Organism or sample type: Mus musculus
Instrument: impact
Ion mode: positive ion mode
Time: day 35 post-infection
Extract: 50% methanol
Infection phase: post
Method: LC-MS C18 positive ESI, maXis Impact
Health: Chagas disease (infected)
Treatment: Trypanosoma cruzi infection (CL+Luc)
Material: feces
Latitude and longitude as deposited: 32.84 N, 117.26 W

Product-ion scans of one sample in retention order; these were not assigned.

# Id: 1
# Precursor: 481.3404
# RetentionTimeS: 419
     peak_mz    Abundance
     104.111           12
     109.106           18
     116.074           17
     133.105           12
     149.101           23
     161.137           12
     165.095           63
     177.096            9
     180.068           15
     181.029           11
     184.081           18
     187.039           40
     189.133           12
     191.113           13
     199.155            9
     205.128           11
     224.095          100
     225.097           10
     236.091           12
     240.107           10
     280.156           20
     292.157           21
     315.229           10
     317.246           61
     318.249           10
     463.305           12
     479.285           21

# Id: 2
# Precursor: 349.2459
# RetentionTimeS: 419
     peak_mz    Abundance
     123.048          100
     151.079           68
     347.257           52

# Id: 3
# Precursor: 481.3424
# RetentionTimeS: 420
     peak_mz    Abundance
     104.112           30
     109.105           27
     121.106           19
     123.121           32
     133.108           19
     147.122           18
     149.101           76
     149.137           15
     165.095           64
     166.096           14
     175.117           23
     187.042           20
     224.095          100
     292.168           16
     315.234           21
     317.251           48
     318.252           24
     479.231           14
     479.276           40
     479.319           31

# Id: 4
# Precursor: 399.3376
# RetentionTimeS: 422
     peak_mz    Abundance
      81.076           24
      93.074           27
      95.091           84
      97.108           23
     105.076           34
     107.089           43
     109.106           69
     119.089           56
     121.105           42
     123.120           32
     133.105           60
     135.121          100
     145.106           25
     147.120           73
     149.137           77
     159.122           46
     161.137           64
     163.152           45
     173.138           32
     175.154           68
     187.151           16
     189.168           58
     201.166           44
     203.185           49
     215.184           67
     216.187           31
     217.199           21
     223.172           23
     229.195           33
     235.175           18
     237.187           33
     243.212           29
     249.188           18
     257.231           45
     289.218           30
     317.249           22

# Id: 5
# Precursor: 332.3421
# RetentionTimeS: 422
     peak_mz    Abundance
      91.059           57
      92.062            6
      95.093            5
     240.273          100
     241.278           12

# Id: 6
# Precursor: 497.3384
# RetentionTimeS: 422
     peak_mz    Abundance
     103.081           19
     104.113           18
     107.090           21
     109.106           35
     117.093           25
     121.107           20
     124.042           24
     131.077           66
     133.089           47
     177.116           26
     184.078           33
     258.118           26
     295.240           19
     399.328           45
     494.334           20
     495.307          100
     495.347           93

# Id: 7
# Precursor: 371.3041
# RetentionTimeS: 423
     peak_mz    Abundance
      81.076           35
      93.074           27
      95.090           45
     105.075           57
     107.090           73
     109.105           64
     119.090           53
     121.106           74
     123.121           27
     133.106           74
     135.121           96
     145.105           53
     147.121           76
     149.102           30
     149.138           56
     159.122           46
     161.137          100
     163.152           45
     173.137           45
     175.116           27
     175.153           64
     177.130           33
     187.154           51
     189.169           39
     201.167           82
     203.184           33
     211.152           66
     215.183           77
     225.167           40
     229.162           32
     229.199           32
     235.174           41
     261.190           68
     275.205           46
     321.259           48
     339.269           42

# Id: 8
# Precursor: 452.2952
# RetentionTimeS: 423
     peak_mz    Abundance
      74.013            5
      81.076           20
      92.020            5
      93.073            4
      95.091           11
     107.092           14
     109.105           13
     113.004           19
     119.093            6
     120.015           29
     120.998           13
     121.106           15
     123.049           10
     123.121           13
     131.076            5
     133.108            5
     134.032           10
     135.087            8
     135.122           13
     137.136            7
     138.027           49
     147.123           10
     149.138           14
     151.080            4
     161.137            8
     162.026          100
     163.028           14
     163.152            8
     169.029           17
     177.116            5
     180.037           15
     218.200            5
     337.275           16

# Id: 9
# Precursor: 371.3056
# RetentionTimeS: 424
     peak_mz    Abundance
      81.075           46
      93.075           40
      95.091           65
     105.074           49
     107.090           82
     109.106           63
     119.090           54
     121.106           74
     123.121           23
     133.106          100
     135.121           87
     145.105           45
     147.121           95
     149.138           79
     159.121           61
     161.138           93
     163.116           23
     163.152           44
     173.138           39
     175.152           50
     177.131           27
     187.152           45
     189.131           21
     189.168           32
     201.167           59
     203.149           26
     203.184           27
     211.153           35
     215.184           74
     225.167           21
     229.163           34
     229.199           27
     235.172           31
     261.189           47
     275.203           30
     321.259           22

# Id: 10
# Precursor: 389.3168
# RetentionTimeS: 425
     peak_mz    Abundance
      81.075           13
      93.075           15
      95.091           26
     105.074           16
     107.090           33
     109.106           31
     119.090           18
     121.106           29
     133.106           33
     135.121           45
     145.105           14
     147.121           45
     149.138           40
     159.121           25
     161.137           38
     163.152           18
     173.137           13
     175.152           31
     177.130           20
     187.152           21
     189.168           17
     201.168           27
     203.183           17
     209.158           16
     211.152           14
     215.184           39
     229.198           21
     235.174           14
     243.216           16
     261.189           23
     275.205           14
     289.220           13
     321.260           18
     339.270           14
     371.298          100
     372.299           24

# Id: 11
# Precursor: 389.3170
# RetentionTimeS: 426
     peak_mz    Abundance
      81.076           25
      95.090           40
     105.076           27
     107.090           53
     109.105           36
     119.090           19
     121.106           42
     126.027           17
     133.106           39
     135.121           59
     145.107           28
     147.121           66
     149.137           38
     159.122           34
     161.138           54
     163.152           27
     165.095           42
     167.061           15
     173.137           21
     175.153           24
     177.133           18
     187.153           18
     189.167           21
     201.169           32
     203.185           15
     215.183           38
     223.068           44
     225.047          100
     226.048           20
     243.215           21
     261.190           27
     289.218           15
     299.065           38
     321.258           17
     371.298           87
     372.303           25

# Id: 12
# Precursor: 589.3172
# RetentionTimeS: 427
     peak_mz    Abundance
     124.080            4
     180.106           43
     181.109            6
     297.122            3
     299.142          100
     300.145           15
     301.157           14
     303.174           18
     304.177            5
     464.219           13
     465.222            5
     587.383            3

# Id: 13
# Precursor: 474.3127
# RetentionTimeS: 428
     peak_mz    Abundance
      81.075           12
      95.091           11
     123.122            7
     131.076           11
     133.108           11
     135.123            9
     143.111            7
     145.106           13
     147.121           13
     149.100            9
     149.136            8
     151.081            8
     163.114            7
     165.097           32
     174.093           10
     181.087            8
     194.111            8
     201.100           21
     205.127           11
     230.123           20
     235.172            7
     259.139           13
     261.156           10
     299.160            8
     438.291          100
     438.791           51
     439.294           14

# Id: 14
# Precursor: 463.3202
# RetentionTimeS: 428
     peak_mz    Abundance
      95.091            3
     103.082            3
     131.075           15
     135.121            6
     149.099            3
     151.080          100
     152.083            5
     165.097            3
     191.111            7
     227.182            3
     327.186            3
     389.251            4
     403.230            4
     460.326            3
     461.276            5

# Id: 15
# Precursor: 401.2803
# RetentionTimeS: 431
     peak_mz    Abundance
     123.085            3
     135.121            4
     151.080          100
     152.083           12
     177.095           11
     191.111           41
     192.114            3
     205.127           13

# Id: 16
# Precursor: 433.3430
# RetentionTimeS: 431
     peak_mz    Abundance
      95.090            6
     105.075            4
     109.105            5
     113.065            4
     121.105            9
     123.049            9
     123.123            4
     133.106            8
     135.122            8
     145.104            7
     147.121           20
     149.100            6
     149.136            7
     151.079            7
     159.122            8
     161.137           21
     163.152            6
     173.136            9
     175.150            5
     187.154            5
     189.166            5
     199.150            4
     201.168            4
     215.183            8
     229.201            4
     255.214          100
     256.217           20
     257.226            6
     273.224           92
     274.228           18
     357.284            8
     397.313            4
     413.345           16
     414.346            7
     415.324           24
     416.327            5

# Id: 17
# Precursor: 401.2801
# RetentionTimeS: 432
     peak_mz    Abundance
      95.091            4
     135.120            3
     149.138            3
     151.080          100
     152.084           10
     177.094            8
     191.110           35
     192.115            4
     205.126           16

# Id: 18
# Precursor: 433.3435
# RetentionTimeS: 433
     peak_mz    Abundance
      95.091            8
     105.075           10
     106.070            8
     109.108            9
     119.090           10
     121.107           21
     123.048           13
     133.104           10
     135.122           12
     137.063            8
     145.105           13
     147.121           25
     149.102            9
     149.136            8
     150.105            9
     151.080            8
     159.121           11
     161.137           20
     162.142            7
     163.150            8
     173.137           10
     175.152            8
     189.167           10
     201.166            8
     203.180           10
     213.168            8
     215.182            9
     255.214          100
     256.217           23
     273.224           71
     274.228           23
     357.278           10
     384.291           15
     402.298           10
     413.345           27
     415.326           20

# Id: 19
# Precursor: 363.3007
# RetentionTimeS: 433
     peak_mz    Abundance
      69.074            4
      83.090            5
      95.091            3
     109.106            4
     123.049          100
     124.052            5
     137.063           20
     149.064           28
     163.079           23
     177.096            3
     345.289            3

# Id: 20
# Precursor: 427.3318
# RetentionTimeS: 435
     peak_mz    Abundance
      81.075            3
      95.091            4
     107.089            4
     109.107            5
     123.122            4
     135.086           11
     135.122            6
     147.120            3
     149.101            4
     151.080          100
     152.084            8
     161.102            3
     165.095            5
     175.117           20
     176.120            4
     189.131            8
     191.111           19
     205.127            3
     339.226            3

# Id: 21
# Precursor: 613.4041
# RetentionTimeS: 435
     peak_mz    Abundance
     103.079            6
     107.091            5
     117.096           21
     131.075           85
     133.088            7
     135.085            7
     151.155            6
     157.099            5
     166.092            6
     175.137           13
     185.135            5
     189.115            5
     193.120            6
     201.100           13
     230.117            6
     259.137            5
     279.240            5
     283.173            7
     288.161            7
     317.195            5
     325.155            5
     372.213            5
     462.273            8
     545.369            5
     577.376          100
     577.878           56
     578.337            5
     578.382           19
     578.870            7
     609.380            6
     610.371           11
     610.477            9
     611.297            5
     611.392            8

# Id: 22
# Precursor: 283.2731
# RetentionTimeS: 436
     peak_mz    Abundance
      67.061           11
      69.076           42
      71.091            9
      79.061           23
      81.076           57
      83.056            9
      83.091           90
      85.106           11
      91.059           15
      93.075           73
      95.091           76
      97.070           54
      97.107           76
      98.109            7
     101.065           10
     107.090           91
     108.094            8
     109.106           58
     111.085           45
     111.122           22
     121.106           93
     123.121           16
     125.101           30
     135.122          100
     139.116           36
     149.137           81
     150.141           10
     153.133           28
     163.152           41
     167.147           20
     177.168           24
     181.162           10
     191.183           11
     195.178           10
     247.248           25
     265.256            8

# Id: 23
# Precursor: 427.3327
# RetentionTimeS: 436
     peak_mz    Abundance
     135.121            5
     151.080          100
     152.084           10
     177.095            5
     191.111           20
     205.126           10
     339.223            4

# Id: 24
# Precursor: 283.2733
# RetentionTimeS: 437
     peak_mz    Abundance
      67.060           14
      69.076           42
      71.091           11
      79.059           35
      81.075           53
      83.055           13
      83.091           70
      85.107           15
      91.060           20
      93.075           77
      94.080            8
      95.091           87
      97.069           54
      97.106           67
     105.049           10
     107.091           97
     108.094            8
     109.106           48
     111.085           27
     111.122           25
     121.106          100
     122.111            8
     123.122           13
     125.100           39
     135.122           92
     136.124            8
     139.116           40
     149.137           71
     153.132           28
     163.153           45
     167.148           17
     177.167           23
     191.184           16
     205.201            8
     209.195            7
     247.247           18

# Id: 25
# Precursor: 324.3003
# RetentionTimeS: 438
     peak_mz    Abundance
      62.067           15
      67.060           29
      69.076            9
      79.060           19
      81.075           76
      83.091           15
      91.059           20
      93.075           23
      95.091          100
      96.094            6
      97.070            8
      97.106           11
      98.065            9
     105.075           15
     107.091           27
     109.106           51
     110.109            5
     119.091           20
     121.106           19
     123.122           19
     133.106           29
     135.121           21
     137.138           13
     147.121           19
     149.137           13
     151.153            9
     161.137           17
     163.153           10
     175.152           10
     184.211            7
     186.226           63
     245.230           12
     263.240           13
     306.282           93
     307.269           36
     308.272            7

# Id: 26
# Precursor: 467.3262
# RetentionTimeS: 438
     peak_mz    Abundance
     106.068           13
     149.100           60
     151.080           37
     257.084           14
     317.206           14
     317.249          100
     318.252           31
     413.344           20
     464.301           17
     465.300           72

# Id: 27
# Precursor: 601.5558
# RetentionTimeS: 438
     peak_mz    Abundance
      83.090            7
      89.065            8
      97.070            6
      97.105            6
     115.079            6
     117.095            7
     121.105            8
     125.102           13
     131.074           13
     135.122            6
     139.116           13
     149.136            9
     151.153            6
     153.132           14
     157.125           12
     163.154           10
     167.147            9
     171.141            6
     175.138            6
     177.169            9
     181.163           13
     185.159            7
     191.184            6
     195.178            8
     199.172            7
     209.197            9
     213.191            6
     227.204            7
     247.247           47
     248.248            9
     265.255           72
     266.261           15
     283.266          100
     284.273           15
     313.158           13
     599.367           11

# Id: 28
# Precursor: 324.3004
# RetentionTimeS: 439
     peak_mz    Abundance
      62.067           14
      67.061           24
      69.076           10
      79.060           17
      81.076           69
      82.079            5
      83.091           12
      91.060           16
      93.075           28
      95.091          100
      96.093            4
      97.070            9
      97.106            4
      98.065            7
     105.075           16
     107.090           17
     109.106           48
     110.109            5
     119.090           16
     121.106           18
     123.121           15
     133.105           20
     135.121           12
     137.137            7
     147.121           15
     149.138            7
     151.154            5
     161.137           10
     163.153            4
     175.153            9
     186.226           25
     245.231            6
     263.241           10
     306.283           61
     307.270           21
     308.273            4

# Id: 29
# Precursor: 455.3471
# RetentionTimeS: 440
     peak_mz    Abundance
      95.091            6
     109.105            7
     115.042          100
     119.093            5
     121.106            5
     133.109            7
     135.121           19
     147.122            5
     151.078           10
     159.120            7
     161.136            9
     191.109            5
     199.145            6
     287.136            5
     324.295           11
     363.288           14
     364.296            5
     453.282            6

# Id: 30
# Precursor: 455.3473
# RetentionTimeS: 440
     peak_mz    Abundance
      81.076            5
     105.075            6
     109.106            5
     115.041          100
     121.041            4
     121.107            5
     123.122            6
     133.106            5
     147.123            4
     149.015            9
     149.139            7
     151.083            6
     161.138            6
     164.988            4
     165.096            6
     167.028            5
     171.121            4
     173.136            5
     199.139            5
     208.140            4
     236.158            7
     324.291            5
     339.208            4
     355.196            5
     363.291           18
     364.293            5
     453.267           10

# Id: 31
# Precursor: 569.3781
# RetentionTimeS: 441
     peak_mz    Abundance
      87.050           19
      99.086           11
     103.045           24
     108.091           17
     117.095           52
     131.075            9
     133.107           10
     137.111           16
     140.073           15
     147.069            7
     157.108            7
     157.127           10
     163.100           10
     165.095          100
     166.097            8
     175.140           30
     176.142            8
     209.102           10
     233.177           15
     255.159            7
     267.141            7
     292.230            8
     303.147            8
     361.189           11
     419.229           11
     477.266           10
     533.348           14
     533.859           14
     535.312            8
     540.362           24
     540.864           24
     567.405           10

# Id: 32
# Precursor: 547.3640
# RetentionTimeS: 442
     peak_mz    Abundance
      79.071           24
      87.050           86
      99.084           61
     103.042           27
     104.112           20
     108.090           26
     115.081           42
     115.964           24
     117.096          100
     157.107           15
     157.128           41
     175.138           52
     184.078           96
     187.084           15
     196.084           19
     233.177           17
     236.079           18
     255.166           21
     313.202           19
     317.153           19
     375.201           44
     433.243           44
     434.244           16
     467.268           17
     487.289           15
     491.280           32
     508.336           16
     511.337           28
     518.351           36
     518.850           41
     523.331           22
     524.349           20
     545.341           32

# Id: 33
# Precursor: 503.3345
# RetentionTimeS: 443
     peak_mz    Abundance
     117.096            7
     121.107            6
     129.076            5
     131.075            7
     157.106            5
     175.138            6
     197.134            6
     201.100            6
     230.120            6
     371.238            5
     403.228            5
     467.257            9
     467.311          100
     467.814           43
     468.312           14
     500.378           11
     501.352           13

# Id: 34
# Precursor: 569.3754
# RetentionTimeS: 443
     peak_mz    Abundance
      87.050           34
     115.079           33
     117.096           65
     123.121           36
     137.109           33
     157.130           45
     165.096          100
     175.138           94
     233.179           61
     303.146           37
     361.178           41
     419.227           95
     477.278           46
     533.300           34
     533.348           33
     535.309           52
     540.357           73
     540.871           55
     567.859           41

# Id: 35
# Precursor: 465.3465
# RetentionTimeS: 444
     peak_mz    Abundance
      81.074           18
      95.089           26
     107.087           15
     109.109           16
     121.106           18
     133.105           17
     135.121           24
     147.120           23
     149.101          100
     149.137           30
     151.080           30
     161.138           30
     163.154           18
     165.056           32
     165.096           74
     166.096           20
     175.119           17
     189.130           63
     201.164           14
     268.270           20
     294.321           48
     313.215           19
     345.287           17
     381.288           33
     382.281           23
     427.356           59
     463.316           20

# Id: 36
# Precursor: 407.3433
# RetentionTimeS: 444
     peak_mz    Abundance
      91.059            5
      95.092           11
     109.106           10
     113.004            8
     119.090            9
     121.112            5
     123.048           33
     123.122           14
     133.107            8
     135.086            5
     135.120           15
     147.122            9
     149.064           22
     149.101          100
     149.136           11
     150.104           18
     151.079            9
     159.124            6
     161.100            5
     163.080           29
     163.117           12
     164.084            5
     169.028            7
     175.118            7
     175.151            7
     177.095            6
     189.132           46
     189.169            6
     190.134           12
     201.130            6
     203.143           14
     203.181            9
     245.234            5
     284.225            5
     387.298            6
     388.291            5

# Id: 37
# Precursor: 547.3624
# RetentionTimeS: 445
     peak_mz    Abundance
      87.049           14
     104.111           47
     117.098           21
     125.005           15
     131.074           19
     147.121           22
     175.137           34
     184.078          100
     189.168           14
     216.103           16
     269.192           18
     331.209           17
     375.198           14
     433.244           21
     487.319           14
     491.289           25
     511.346           23
     518.349           35
     518.846           23
     519.346           12
     545.296           14
     545.349           27

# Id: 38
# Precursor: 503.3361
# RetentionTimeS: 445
     peak_mz    Abundance
     117.095            5
     131.074            8
     175.137            8
     208.102            4
     305.125            7
     447.292            3
     467.310           35
     467.811           14
     468.313            5
     484.308            4
     500.385           22
     501.239            4
     501.358          100

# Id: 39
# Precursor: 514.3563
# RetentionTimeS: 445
     peak_mz    Abundance
     115.082           47
     226.111           65
     389.221           75
     390.226           33
     447.261          100
     505.303           84
     511.305           39

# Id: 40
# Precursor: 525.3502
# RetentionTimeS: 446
     peak_mz    Abundance
      86.102           12
      87.051           14
     104.110           25
     117.059           14
     117.099           16
     131.072           11
     135.121           12
     175.138           38
     182.953           17
     184.079          100
     268.267           18
     314.207           11
     389.215           27
     447.266           19
     479.293           16
     496.333           35
     496.832           33
     497.330           12
     505.298           13
     505.332           16
     523.303           16
